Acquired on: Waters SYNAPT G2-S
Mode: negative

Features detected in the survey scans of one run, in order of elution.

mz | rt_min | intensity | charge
723.498 | 12.69 | 7.8e2 | 1
656.577 | 12.69 | 5.8e2 | -
666.603 | 12.71 | 2.3e3 | 1
857.516 | 12.71 | 2.3e3 | 1
716.568 | 12.71 | 2.0e3 | 1
762.573 | 12.71 | 2.0e3 | 1
600.517 | 12.71 | 1.7e3 | 1
724.526 | 12.71 | 1.6e3 | 1
502.285 | 12.71 | 1.6e3 | -
554.514 | 12.71 | 1.6e3 | -
791.483 | 12.71 | 1.4e3 | -
699.496 | 12.71 | 1.3e3 | -
831.577 | 12.71 | 1.1e3 | 1
409.311 | 12.71 | 1.1e3 | -
117.929 | 12.71 | 1.1e3 | -
868.527 | 12.71 | 1.1e3 | -
786.532 | 12.71 | 1.0e3 | -
341.269 | 12.71 | 1.0e3 | -
782.495 | 12.71 | 9.9e2 | -
733.499 | 12.71 | 9.7e2 | 1
795.513 | 12.71 | 9.7e2 | 1
841.500 | 12.71 | 9.7e2 | -
707.489 | 12.71 | 9.2e2 | -
868.472 | 12.71 | 7.6e2 | -
353.305 | 12.71 | 7.5e2 | -
790.513 | 12.71 | 7.1e2 | -
789.506 | 12.71 | 6.6e2 | -
608.526 | 12.71 | 6.4e2 | 1
794.538 | 12.71 | 6.3e2 | -
720.493 | 12.71 | 6.0e2 | -
673.476 | 12.71 | 5.9e2 | -
696.648 | 12.71 | 5.4e2 | -
832.514 | 12.71 | 5.0e2 | -
861.542 | 12.71 | 5.0e2 | -
478.294 | 12.73 | 4.4e3 | 1
477.246 | 12.73 | 4.3e3 | 1
525.281 | 12.73 | 3.9e3 | -
526.292 | 12.73 | 3.7e3 | 1
794.568 | 12.73 | 3.2e3 | 1
806.496 | 12.73 | 3.1e3 | 1
752.555 | 12.73 | 3.1e3 | 1
790.538 | 12.73 | 3.1e3 | 1
528.309 | 12.73 | 2.9e3 | 1
762.506 | 12.73 | 2.7e3 | -
409.205 | 12.73 | 2.5e3 | -
792.552 | 12.73 | 2.5e3 | 1
778.570 | 12.73 | 2.2e3 | 1
610.540 | 12.73 | 2.1e3 | 1
788.540 | 12.73 | 1.9e3 | 1
745.501 | 12.73 | 1.9e3 | -
874.561 | 12.73 | 1.9e3 | 1
476.278 | 12.73 | 1.8e3 | 1
769.501 | 12.73 | 1.7e3 | 1
780.555 | 12.73 | 1.7e3 | 1
700.527 | 12.73 | 1.7e3 | 1
726.541 | 12.73 | 1.7e3 | 1
772.524 | 12.73 | 1.5e3 | -
502.290 | 12.73 | 1.5e3 | -
812.541 | 12.73 | 1.5e3 | 1
793.501 | 12.73 | 1.5e3 | 1
671.466 | 12.73 | 1.4e3 | 1
771.513 | 12.73 | 1.4e3 | -
722.507 | 12.73 | 1.4e3 | -
838.559 | 12.73 | 1.3e3 | 1
789.523 | 12.73 | 1.3e3 | -
728.523 | 12.73 | 1.3e3 | 1
694.634 | 12.73 | 1.3e3 | 1
801.561 | 12.73 | 1.2e3 | -
843.515 | 12.73 | 1.2e3 | 1
480.308 | 12.73 | 1.1e3 | 1
833.518 | 12.73 | 1.1e3 | -
736.526 | 12.73 | 1.0e3 | 1
498.261 | 12.73 | 9.9e2 | 1
731.523 | 12.73 | 9.5e2 | 1
695.464 | 12.73 | 9.3e2 | -
680.619 | 12.73 | 8.6e2 | 1
491.484 | 12.73 | 8.6e2 | 1
759.521 | 12.73 | 8.6e2 | -
885.546 | 12.73 | 8.0e2 | 1
884.532 | 12.73 | 8.0e2 | -
761.528 | 12.73 | 7.8e2 | -
381.194 | 12.73 | 7.7e2 | -
771.574 | 12.73 | 7.7e2 | 1
693.470 | 12.73 | 7.1e2 | -
818.568 | 12.73 | 7.0e2 | 1
327.232 | 12.73 | 6.8e2 | -
398.310 | 12.73 | 6.6e2 | -
564.535 | 12.73 | 6.5e2 | -
702.542 | 12.73 | 6.3e2 | -
720.523 | 12.73 | 6.1e2 | -
733.536 | 12.73 | 6.1e2 | -
698.512 | 12.73 | 6.1e2 | -
452.278 | 12.73 | 6.0e2 | -
808.548 | 12.73 | 6.0e2 | 1
846.557 | 12.73 | 5.9e2 | -
677.476 | 12.73 | 5.9e2 | 1
721.480 | 12.73 | 5.6e2 | -
803.577 | 12.73 | 5.6e2 | -
337.207 | 12.73 | 5.6e2 | -
899.564 | 12.73 | 5.5e2 | -
